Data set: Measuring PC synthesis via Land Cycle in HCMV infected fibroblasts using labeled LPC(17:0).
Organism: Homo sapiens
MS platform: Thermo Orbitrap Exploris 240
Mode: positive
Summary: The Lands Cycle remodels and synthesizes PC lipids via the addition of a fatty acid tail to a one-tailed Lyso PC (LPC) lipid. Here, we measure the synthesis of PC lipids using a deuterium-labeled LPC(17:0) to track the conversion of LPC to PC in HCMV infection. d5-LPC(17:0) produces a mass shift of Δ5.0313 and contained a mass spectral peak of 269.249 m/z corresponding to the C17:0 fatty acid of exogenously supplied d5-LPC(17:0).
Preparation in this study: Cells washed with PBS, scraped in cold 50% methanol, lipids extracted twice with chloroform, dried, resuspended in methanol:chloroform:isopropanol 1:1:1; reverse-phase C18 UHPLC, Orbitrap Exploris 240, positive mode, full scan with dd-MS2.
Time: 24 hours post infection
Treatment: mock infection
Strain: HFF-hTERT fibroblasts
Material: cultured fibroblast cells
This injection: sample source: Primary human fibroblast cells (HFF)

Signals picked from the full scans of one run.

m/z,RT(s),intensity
572.488,409,7.2e5
682.561,409,6.7e5
801.692,409,3.6e5
802.696,409,3.2e5
557.452,409,2.0e5
785.585,410,3.8e5
774.528,410,3.7e5
897.623,410,3.2e5
878.576,410,2.5e5
1261.816,410,4.9e5
919.528,410,3.9e5
726.505,410,3.3e5
687.201,410,2.6e5
952.683,410,2.5e5
636.496,410,2.5e5
809.575,410,2.0e5
520.508,410,2.0e5
750.508,410,1.8e5
895.528,411,3.4e5
976.685,411,2.7e5
1283.796,411,2.5e5
502.352,411,2.3e5
404.207,411,2.0e5
930.607,411,7.9e5
548.467,411,2.6e5
653.550,411,2.0e5
568.362,411,1.7e5
526.316,411,1.4e5
738.507,412,7.3e5
447.347,412,5.6e5
766.596,412,3.6e5
935.561,412,3.4e5
715.510,412,3.1e5
664.491,412,3.0e5
786.526,412,2.2e5
785.512,413,4.8e5
923.561,413,3.9e5
441.225,413,3.3e5
802.538,413,2.5e5
760.487,413,2.1e5
